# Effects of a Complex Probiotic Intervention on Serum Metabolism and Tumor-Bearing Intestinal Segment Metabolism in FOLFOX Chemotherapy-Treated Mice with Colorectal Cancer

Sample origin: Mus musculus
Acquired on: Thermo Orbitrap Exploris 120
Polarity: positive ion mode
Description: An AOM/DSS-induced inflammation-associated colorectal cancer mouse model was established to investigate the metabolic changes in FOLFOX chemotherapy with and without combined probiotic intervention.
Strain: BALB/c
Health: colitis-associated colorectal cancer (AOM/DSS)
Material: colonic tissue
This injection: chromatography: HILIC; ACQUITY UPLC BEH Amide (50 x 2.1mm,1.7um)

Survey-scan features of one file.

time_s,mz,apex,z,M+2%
7,139.915,1.1e6,-,-
7,74.094,1.4e5,-,-
14,364.342,4.3e5,-,-
15,684.202,1.6e6,-,-
16,706.540,2.0e6,-,-
16,658.540,2.0e6,-,-
16,662.571,1.9e6,-,-
16,634.540,1.6e6,-,-
16,684.555,1.4e6,-,-
16,447.383,1.3e6,1,-
16,683.499,1.1e6,-,-
16,685.435,7.6e5,-,-
16,703.469,7.5e5,-,-
16,445.367,7.2e5,-,-
16,648.464,2.9e5,-,-
16,497.423,1.7e5,-,-
16,449.348,2.1e6,-,-
16,546.524,2.1e6,-,-
16,370.295,2.1e6,-,-
16,301.216,8.9e5,-,-
16,369.350,7.5e5,-,-
16,341.235,6.9e5,-,-
16,805.549,2.1e5,-,-
17,862.557,2.1e6,-,-
17,294.227,1.8e6,-,-
17,308.243,1.4e6,-,-
17,256.263,1.3e6,-,-
17,310.258,1.2e6,-,-
17,328.321,1.2e6,-,-
17,424.363,1.1e6,-,-
17,438.378,8.6e5,-,-
17,380.337,7.3e5,-,-
17,324.274,6.7e5,-,-
17,322.258,5.6e5,-,-
17,452.394,5.1e5,-,-
17,394.353,3.9e5,-,-
18,296.243,2.0e6,-,-
18,280.211,1.3e6,-,-
18,468.388,1.3e6,-,-
18,361.273,1.1e6,-,-
18,338.253,1.1e6,-,-
18,491.456,9.0e5,-,-
18,350.305,8.9e5,-,-
18,190.126,8.2e5,-,-
18,526.431,7.8e5,-,-
18,482.404,7.5e5,-,-
18,843.515,6.8e5,-,-
18,496.420,5.8e5,-,-
18,732.550,5.4e5,-,-
18,540.446,5.0e5,-,-
18,310.238,4.7e5,-,-
18,368.316,4.6e5,-,-
18,841.500,4.6e5,-,-
18,100.075,3.9e5,-,-
18,340.269,1.9e6,-,-
18,268.211,1.7e6,-,-
18,277.156,1.3e6,-,-
18,354.285,1.2e6,-,-
18,337.124,1.1e6,-,-
18,398.290,9.0e5,-,-
18,357.311,8.4e5,-,-
18,556.441,8.3e5,-,-
18,382.184,7.9e5,-,-
18,819.515,7.7e5,-,-
18,312.253,7.6e5,-,-
18,207.159,7.0e5,-,-
18,570.457,6.9e5,-,-
18,278.247,6.6e5,-,-
18,821.530,5.8e5,-,-
18,283.111,5.7e5,-,-
18,845.529,4.8e5,-,-
18,335.221,4.7e5,-,-
18,614.484,4.1e5,-,-
18,313.273,3.0e5,-,-
19,795.514,2.0e6,1,-
19,250.178,1.9e6,-,-
19,348.289,1.9e6,1,-
19,282.279,1.8e6,1,-
19,312.238,1.8e6,-,-
19,368.262,1.8e6,-,-
19,343.225,1.6e6,-,-
19,324.238,1.6e6,-,-
19,331.263,1.6e6,-,-
19,172.063,1.6e6,-,-
19,263.142,1.5e6,-,-
19,279.180,1.5e6,-,-
19,797.530,1.5e6,1,-
19,319.226,1.3e6,-,-
19,175.148,1.2e6,-,-
19,793.501,1.2e6,-,-
19,539.349,1.1e6,-,-
19,193.158,1.1e6,-,-
19,211.169,1.1e6,-,-
19,396.294,1.1e6,-,-
19,235.154,9.7e5,-,-
19,214.180,9.5e5,-,-
19,120.080,9.0e5,-,-
19,316.284,8.4e5,-,-
19,350.208,8.2e5,-,-
19,157.076,7.8e5,-,-
19,334.235,6.4e5,-,-
19,817.499,6.1e5,-,-
19,587.349,6.1e5,-,-
19,252.180,5.9e5,-,-
19,292.227,5.8e5,-,-
19,382.315,5.5e5,-,-
19,288.253,4.8e5,-,-
19,322.273,4.5e5,-,-
19,226.180,3.9e5,-,-
19,323.206,3.8e5,-,-
19,176.070,3.6e5,-,-
19,308.221,3.4e5,-,-
19,156.138,3.0e5,-,-
19,284.294,2.7e5,-,-
20,282.204,2.0e6,-,-
20,122.081,1.8e6,-,-
20,384.259,1.7e6,-,-
20,136.062,1.5e6,-,-
20,303.178,1.2e6,-,-
20,158.165,9.9e5,-,-
20,193.144,7.9e5,-,-
20,179.070,7.8e5,-,-
20,137.046,7.7e5,-,-
20,207.076,6.9e5,-,-
20,113.046,6.9e5,-,-
20,298.177,6.0e5,-,-
20,275.125,6.0e5,-,-
20,320.256,5.5e5,-,-
20,148.039,4.0e5,-,-
20,72.081,9.9e5,-,-
20,363.204,8.1e5,-,-
20,112.050,4.6e5,-,-
20,158.117,1.6e5,-,-
20,195.149,1.5e5,-,-
21,347.230,1.9e6,1,10
21,88.050,6.4e5,-,-
21,190.050,3.1e5,-,-
21,244.057,2.9e5,-,-
21,212.031,2.9e5,-,-
21,443.167,2.4e5,-,-
21,252.157,2.2e5,-,-
21,85.076,1.8e5,-,-
21,181.928,1.6e5,-,-
21,135.121,1.2e5,-,-
22,204.065,1.0e6,1,-
22,459.142,6.3e5,-,-
22,193.097,2.3e5,-,-
22,290.150,1.9e5,-,-
22,244.064,1.2e5,-,-
22,177.102,1.2e5,-,-
22,265.121,1.4e6,1,-
22,324.289,1.2e6,1,-
22,428.285,1.1e6,1,-
22,179.128,6.6e5,-,-
22,261.109,5.9e5,-,-
22,177.066,5.9e5,-,-
22,201.109,5.0e5,-,-
22,114.091,4.7e5,-,-
22,288.191,3.9e5,-,-
22,342.248,3.3e5,-,-
22,261.069,2.8e5,-,-
22,308.160,2.3e5,-,-
22,317.088,2.3e5,-,-
23,249.112,1.2e6,1,-
23,189.148,1.1e6,-,-
23,235.111,1.1e6,-,-
23,472.311,8.8e5,-,-
23,171.138,8.4e5,-,-
23,212.164,7.4e5,-,-
23,187.144,6.9e5,-,-
23,346.233,5.5e5,-,-
23,205.060,4.1e5,-,-
23,356.253,3.5e5,-,-
23,174.055,3.1e5,-,-
23,309.242,2.9e5,-,-
23,269.080,2.8e5,-,-
23,415.281,2.7e5,-,-
23,466.244,2.7e5,-,-
23,143.118,2.4e5,-,-
23,171.113,2.3e5,-,-
23,100.112,1.9e5,-,-
23,265.064,1.8e5,-,-
23,408.196,1.8e5,-,-
23,141.102,1.5e5,-,-
23,117.102,1.3e5,-,-
24,243.170,2.0e6,-,-
24,311.233,1.2e6,-,-
24,387.250,1.1e6,1,-
24,158.060,1.0e6,-,-
24,313.248,9.8e5,-,-
24,367.284,9.3e5,-,-
24,284.206,8.6e5,-,-
24,274.176,8.4e5,-,-
24,110.060,8.3e5,-,-
24,382.154,6.8e5,-,-
24,289.162,6.5e5,-,-
24,516.337,6.4e5,-,-
24,788.543,5.1e5,-,-
24,276.134,4.7e5,-,-
24,333.214,4.5e5,-,-
